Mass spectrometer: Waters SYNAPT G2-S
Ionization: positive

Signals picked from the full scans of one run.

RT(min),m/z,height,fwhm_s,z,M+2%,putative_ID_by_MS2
4.94,501.100,2.7e5,15,1,4,C22H22NaO12+
4.94,325.068,6.2e4,15,1,-,
4.94,177.055,2.7e4,24,1,-,
4.94,153.019,2.6e4,15,1,-,
4.94,461.107,1.9e4,15,1,-,
4.94,517.068,1.8e4,24,1,-,
4.94,532.029,1.8e4,15,1,-,
4.94,573.056,1.4e4,12,1,-,
4.94,199.021,1.2e4,15,-,-,
4.94,179.034,1.0e4,24,-,-,
4.94,443.096,9.3e3,24,1,-,
4.94,341.034,6.8e3,15,-,-,
4.94,523.082,6.5e3,29,-,-,
4.94,371.204,5.5e3,20,-,-,
5.02,450.176,5.0e5,13,-,-,C22H28NO9+
5.02,267.121,1.4e5,17,1,-,
5.02,452.185,2.3e4,17,-,-,
5.02,274.144,1.6e4,17,-,-,
5.02,180.102,9.9e3,17,-,-,
5.02,209.117,8.6e3,17,-,-,
5.02,449.178,7.7e3,20,-,-,
5.02,424.190,5.5e3,12,-,-,
5.08,297.167,2.9e4,20,-,-,
5.08,226.144,2.1e4,12,-,-,
5.16,330.227,9.1e4,17,-,-,
5.16,429.172,6.5e3,17,-,-,
5.22,407.163,2.7e4,17,-,-,
5.22,455.188,1.1e4,17,-,-,
5.22,363.105,9.9e3,15,-,-,
5.36,463.157,1.2e5,20,-,-,
5.36,151.076,2.6e4,17,-,-,C9H11O2+
5.36,479.124,1.2e4,28,-,-,
5.36,247.133,9.1e3,25,-,-,
5.36,265.143,7.0e3,25,-,-,
5.42,497.141,1.3e4,20,1,-,
5.42,281.117,5.9e3,17,-,-,
5.50,473.199,1.1e5,13,-,-,
5.50,221.154,2.1e4,17,-,-,
5.50,203.143,7.9e3,20,-,-,
5.55,286.201,5.2e4,13,1,-,
5.55,308.185,1.6e4,24,-,-,
5.55,455.183,7.9e3,17,-,-,
5.55,267.120,6.7e3,17,-,-,
5.63,328.212,3.7e4,17,1,-,
5.69,310.201,3.7e5,17,-,-,C17H28NO4+
5.69,276.159,2.5e4,29,-,-,C16H22NO3+
5.69,130.050,6.9e3,17,-,-,
5.77,454.206,2.4e5,21,-,-,C22H32NO9+
5.77,476.188,8.7e4,16,-,-,
5.77,204.087,3.0e4,21,-,-,
5.77,311.146,2.4e4,16,-,-,
5.77,269.136,7.6e3,16,-,-,
5.83,267.121,4.9e4,17,-,-,
5.83,452.191,3.3e4,34,-,-,
5.83,307.115,3.2e4,29,-,-,
5.83,203.071,3.1e4,17,-,-,
5.83,303.086,2.7e4,12,-,-,
5.83,412.284,2.2e4,25,1,-,
5.83,298.201,1.6e4,12,-,-,
5.83,430.294,9.9e3,25,-,-,
5.83,474.173,6.8e3,55,-,-,
5.83,369.152,6.6e3,26,-,-,
5.90,519.219,2.5e5,21,-,-,C25H36NaO10+
5.90,450.175,1.3e5,12,-,-,C22H28NO9+
5.90,330.228,6.1e4,12,-,-,
5.90,285.185,5.6e4,24,-,-,
5.90,288.217,5.4e4,12,-,-,
5.90,331.228,4.3e4,16,1,-,
5.90,374.253,1.5e4,26,1,-,
5.90,274.144,1.1e4,24,-,-,
5.90,295.205,7.1e3,26,-,-,
5.90,227.143,7.1e3,38,-,-,
5.90,469.203,6.8e3,16,-,-,
5.90,385.146,6.0e3,26,-,-,
5.90,489.247,5.7e3,38,-,-,
5.90,271.205,5.3e3,54,-,-,
5.98,180.102,6.0e4,17,1,-,
5.98,431.182,2.0e4,12,-,-,
5.98,463.157,1.7e4,17,1,-,
5.98,247.133,1.4e4,26,-,-,
5.98,372.237,1.4e4,12,-,-,
5.98,203.107,1.3e4,12,-,-,
5.98,201.128,1.1e4,17,-,-,
5.98,410.268,1.0e4,29,-,-,
5.98,428.279,8.1e3,26,-,-,
5.98,504.292,7.9e3,21,-,-,
5.98,435.162,7.8e3,17,-,-,
5.98,187.112,6.6e3,21,-,-,
5.98,263.128,6.2e3,43,-,-,
6.04,308.186,2.2e5,17,-,-,
6.04,314.223,5.9e4,24,-,-,
6.04,400.269,3.5e4,17,-,-,
6.04,455.225,2.1e4,17,-,-,
6.04,435.198,1.9e4,17,-,-,
6.04,407.163,1.9e4,21,-,-,
6.04,249.112,1.8e4,17,-,-,
6.04,478.170,1.3e4,38,1,-,
6.04,324.181,1.3e4,17,-,-,
6.04,275.126,1.2e4,17,-,-,
6.04,254.146,8.5e3,24,-,-,
6.04,349.236,8.2e3,42,1,-,
6.04,499.214,6.5e3,22,-,-,
6.04,427.157,6.2e3,17,-,-,
6.04,151.112,5.4e3,54,-,-,
6.12,464.191,2.6e6,14,1,-,C23H30NO9+
6.12,347.221,8.2e4,26,-,-,
6.12,563.245,6.4e4,26,-,-,
6.12,145.065,4.3e4,17,-,-,
6.12,329.211,4.1e4,26,-,-,
6.12,247.094,2.3e4,17,-,-,
6.12,455.186,2.2e4,21,1,-,
6.12,402.284,2.1e4,21,-,-,
6.12,115.055,1.3e4,17,-,-,
6.12,207.102,6.8e3,43,-,-,
6.12,263.089,6.3e3,26,-,-,
6.12,317.211,6.2e3,29,-,-,
6.18,332.187,2.1e4,17,-,-,
6.18,291.120,1.8e4,17,-,-,
6.18,449.177,1.5e4,29,-,-,
6.18,276.159,1.2e4,17,-,-,
6.18,371.258,1.1e4,26,-,-,
6.26,457.203,5.1e4,25,1,-,
6.26,411.162,3.2e4,16,1,-,
6.26,297.167,3.2e4,16,1,-,
6.26,356.243,3.1e4,24,-,-,
6.26,286.144,1.7e4,24,-,-,
6.26,292.191,1.2e4,21,-,-,
6.26,409.146,1.2e4,16,-,-,
6.26,293.186,9.5e3,21,-,-,
6.26,398.253,9.4e3,38,-,-,
6.26,281.173,5.3e3,38,-,-,
6.32,310.201,2.7e6,17,1,-,
6.32,288.159,8.8e5,12,1,-,
6.32,358.258,1.2e5,17,1,-,
6.32,365.120,7.0e4,21,-,-,
6.32,251.128,6.0e4,29,1,-,
6.32,201.055,3.3e4,17,-,-,
6.32,607.307,3.3e4,17,-,-,
6.32,535.250,2.3e4,26,1,-,
6.32,490.263,2.0e4,17,1,-,
6.32,121.102,1.8e4,17,-,-,
6.32,493.167,1.4e4,21,-,-,
6.32,149.097,1.2e4,29,-,-,
6.32,189.090,7.7e3,33,-,-,
6.32,428.278,7.1e3,17,-,-,
6.32,505.240,6.6e3,33,-,-,
6.32,281.135,6.2e3,17,-,-,
6.32,354.227,5.6e3,25,-,-,
6.39,412.284,1.4e6,16,-,-,
6.39,430.295,7.4e5,21,-,-,
6.39,300.217,3.6e5,16,1,-,
6.39,274.144,3.4e5,12,1,-,
6.39,354.100,3.0e5,12,-,-,
6.39,486.172,1.8e5,12,-,-,
6.39,337.252,1.7e5,12,1,-,
6.39,319.242,4.5e4,12,-,-,
6.39,189.055,2.0e4,21,-,-,
6.39,501.228,1.2e4,21,-,-,
6.39,235.131,1.0e4,25,-,-,
6.39,209.132,9.9e3,34,-,-,
6.39,522.233,5.8e3,29,-,-,
6.47,355.263,2.2e5,17,1,-,
6.47,373.273,1.5e5,17,1,-,
6.47,490.206,1.4e5,21,1,-,
6.47,367.136,1.2e5,17,-,-,
6.47,336.217,6.4e4,17,-,-,
6.47,314.175,5.9e4,21,1,-,
6.47,478.206,5.5e4,17,-,-,
6.47,293.135,5.3e4,17,-,-,
6.47,302.175,3.9e4,17,-,-,
6.47,476.190,3.6e4,17,1,-,
6.47,453.172,2.4e4,17,-,-,
6.47,199.021,2.3e4,21,-,-,
6.47,237.148,1.4e4,17,-,-,
6.47,400.268,1.3e4,17,-,-,
6.47,305.186,1.3e4,21,-,-,
6.47,325.161,1.0e4,21,-,-,
6.47,533.234,8.2e3,25,-,-,
6.47,351.214,7.3e3,21,-,-,
6.47,191.106,6.4e3,33,-,-,
6.47,349.198,6.4e3,21,-,-,
6.47,277.141,6.2e3,21,-,-,
6.47,481.204,6.1e3,25,-,-,
6.47,393.224,5.8e3,59,-,-,
6.53,414.299,8.4e4,21,-,-,
6.53,413.177,2.8e4,17,1,-,
6.53,435.197,2.2e4,17,-,-,
6.53,135.117,1.5e4,17,-,-,
6.53,453.208,1.5e4,17,-,-,
6.53,529.260,1.2e4,17,-,-,
6.53,233.117,1.0e4,17,-,-,
6.53,201.164,1.0e4,30,-,-,
6.53,323.182,6.3e3,38,-,-,
6.61,429.260,2.3e5,26,-,-,
6.61,353.247,2.1e5,17,1,-,
6.61,371.257,1.3e5,17,-,-,C24H35O3+
6.61,389.268,1.3e5,26,-,-,
6.67,314.232,4.9e5,17,1,-,
6.67,356.243,3.1e5,14,-,-,
6.67,446.290,3.3e4,30,-,-,
